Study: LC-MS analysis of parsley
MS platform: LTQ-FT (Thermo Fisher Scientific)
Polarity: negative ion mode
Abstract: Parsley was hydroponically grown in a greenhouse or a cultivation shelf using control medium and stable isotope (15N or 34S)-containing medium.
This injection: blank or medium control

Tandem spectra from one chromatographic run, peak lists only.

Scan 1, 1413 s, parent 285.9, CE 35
<peaks>
240.0  100.0
242.0  11.7
258.0  4.2
</peaks>

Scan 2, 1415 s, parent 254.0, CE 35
<peaks>
207.9  100.0
217.9  67.8
236.0  60.4
206.9  13.2
209.9  9.6
216.0  7.2
208.9  5.5
</peaks>

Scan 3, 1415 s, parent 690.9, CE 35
<peaks>
682.3  100.0
676.6  21.1
535.3  15.9
569.9  11.7
654.8  9.9
668.1  9.3
</peaks>

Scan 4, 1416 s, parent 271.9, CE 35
<peaks>
257.0  100.0
226.0  43.5
235.9  22.0
253.8  16.4
242.3  6.2
225.3  4.4
255.1  4.1
</peaks>

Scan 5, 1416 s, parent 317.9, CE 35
<peaks>
271.9  100.0
274.1  9.7
300.0  7.1
225.8  5.8
</peaks>

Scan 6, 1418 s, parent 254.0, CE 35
<peaks>
217.9  100.0
208.0  83.6
207.1  44.7
235.9  44.2
215.9  13.8
163.8  12.2
</peaks>

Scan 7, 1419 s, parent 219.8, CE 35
<peaks>
201.8  100.0
204.8  60.9
219.9  18.9
131.0  7.3
172.9  4.6
</peaks>

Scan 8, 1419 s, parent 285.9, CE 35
<peaks>
240.0  100.0
267.3  5.2
198.0  4.9
268.2  4.6
</peaks>

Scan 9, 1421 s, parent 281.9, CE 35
<peaks>
236.0  100.0
245.9  4.0
</peaks>

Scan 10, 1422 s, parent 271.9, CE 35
<peaks>
257.0  100.0
225.9  41.2
254.1  27.4
235.9  26.0
</peaks>

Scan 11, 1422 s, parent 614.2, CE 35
<peaks>
596.9  100.0
567.9  82.9
582.9  77.7
524.7  49.3
577.7  39.0
595.9  36.4
582.1  26.5
570.5  20.5
</peaks>

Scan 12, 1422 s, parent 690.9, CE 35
<peaks>
675.8  100.0
647.9  65.5
674.5  53.3
652.6  47.2
644.7  22.8
</peaks>

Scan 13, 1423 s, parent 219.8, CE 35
<peaks>
201.8  100.0
204.9  33.4
219.8  11.4
176.2  7.6
191.3  7.4
145.1  6.2
176.9  5.2
145.9  4.4
173.7  4.4
127.1  4.1
184.0  4.1
</peaks>

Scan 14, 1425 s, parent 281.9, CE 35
<peaks>
236.0  100.0
</peaks>

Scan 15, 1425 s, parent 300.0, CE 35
<peaks>
254.1  100.0
253.0  16.3
283.9  5.8
281.9  5.6
</peaks>

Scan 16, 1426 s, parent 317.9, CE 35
<peaks>
272.0  100.0
226.0  12.7
299.8  10.3
274.1  7.8
221.9  6.7
</peaks>

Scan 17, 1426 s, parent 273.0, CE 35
<peaks>
227.1  100.0
258.1  5.3
</peaks>

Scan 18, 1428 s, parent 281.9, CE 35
<peaks>
236.0  100.0
246.0  5.3
237.8  5.0
</peaks>

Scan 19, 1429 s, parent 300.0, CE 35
<peaks>
254.1  100.0
253.0  14.9
281.8  7.8
256.0  6.6
271.5  4.7
281.0  4.4
231.9  4.4
</peaks>

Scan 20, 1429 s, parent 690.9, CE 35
<peaks>
644.7  100.0
449.4  96.9
690.8  47.7
681.8  32.9
671.2  27.9
626.8  23.2
672.6  19.7
545.2  11.2
618.9  9.7
</peaks>

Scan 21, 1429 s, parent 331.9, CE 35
<peaks>
286.0  100.0
239.9  8.9
303.6  6.0
314.1  5.6
236.1  5.5
304.2  4.4
</peaks>

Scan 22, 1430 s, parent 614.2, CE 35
<peaks>
590.4  100.0
605.8  99.1
567.8  76.4
596.4  63.7
586.9  33.4
545.7  32.9
599.4  32.5
215.9  29.2
568.8  10.2
</peaks>

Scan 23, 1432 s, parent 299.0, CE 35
<peaks>
253.0  100.0
</peaks>

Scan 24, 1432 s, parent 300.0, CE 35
<peaks>
254.1  100.0
253.1  15.6
290.5  6.9
282.2  5.5
255.8  5.0
231.8  4.6
</peaks>

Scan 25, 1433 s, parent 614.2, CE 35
<peaks>
578.1  100.0
567.6  81.1
591.4  60.4
546.0  39.6
470.6  34.7
599.0  33.1
605.7  31.8
585.3  29.5
557.0  22.9
549.9  20.3
264.9  18.7
</peaks>

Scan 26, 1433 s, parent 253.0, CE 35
<peaks>
207.0  100.0
</peaks>

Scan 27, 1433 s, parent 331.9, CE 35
<peaks>
286.0  100.0
288.0  7.7
239.9  7.3
</peaks>

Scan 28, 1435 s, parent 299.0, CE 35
<peaks>
253.0  100.0
</peaks>

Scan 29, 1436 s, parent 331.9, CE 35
<peaks>
286.0  100.0
240.0  22.5
314.0  6.7
288.6  4.6
</peaks>

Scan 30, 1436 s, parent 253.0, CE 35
<peaks>
207.0  100.0
</peaks>

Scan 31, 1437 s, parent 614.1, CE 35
<peaks>
560.5  100.0
529.7  94.9
471.1  93.9
596.0  88.8
567.7  58.7
525.8  45.0
470.2  38.1
596.9  36.8
569.5  26.1
526.9  23.8
456.1  20.4
363.2  20.2
</peaks>

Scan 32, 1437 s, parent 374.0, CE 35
<peaks>
328.1  100.0
282.0  68.5
355.9  34.9
316.7  8.6
301.2  7.5
277.9  6.8
346.9  6.2
228.9  5.7
228.0  5.1
313.1  5.0
222.9  5.0
338.1  4.8
</peaks>

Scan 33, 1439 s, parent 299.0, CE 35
<peaks>
253.0  100.0
</peaks>

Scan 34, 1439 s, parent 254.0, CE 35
<peaks>
208.1  100.0
235.9  50.3
218.0  47.3
207.1  34.8
215.8  8.9
237.0  8.7
209.9  7.0
</peaks>

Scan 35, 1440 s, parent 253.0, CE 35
<peaks>
207.0  100.0
</peaks>

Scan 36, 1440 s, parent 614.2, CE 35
<peaks>
567.2  100.0
546.0  99.1
570.6  73.4
541.0  69.4
592.4  52.4
569.7  45.6
516.4  43.9
595.6  41.5
568.8  30.8
568.1  30.4
523.6  16.5
550.2  15.6
525.0  13.3
605.5  11.1
522.4  9.7
</peaks>

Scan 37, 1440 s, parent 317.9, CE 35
<peaks>
272.0  100.0
226.0  15.8
274.0  6.6
271.1  6.5
221.9  6.2
298.8  5.7
300.1  5.2
</peaks>

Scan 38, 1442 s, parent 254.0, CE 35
<peaks>
208.0  100.0
235.9  86.8
207.1  66.7
217.9  63.9
210.1  18.6
237.0  12.6
215.9  11.2
209.3  7.4
184.7  4.3
</peaks>

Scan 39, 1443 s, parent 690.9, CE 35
<peaks>
668.5  100.0
660.8  71.5
644.4  67.5
681.8  27.7
672.4  19.3
664.6  17.0
677.1  14.3
643.3  13.1
646.6  7.5
</peaks>

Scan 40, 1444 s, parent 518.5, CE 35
<peaks>
499.9  100.0
469.6  85.8
426.5  61.9
472.0  50.3
449.7  40.3
455.8  37.7
429.9  23.4
472.6  22.9
490.9  19.5
488.4  14.4
</peaks>
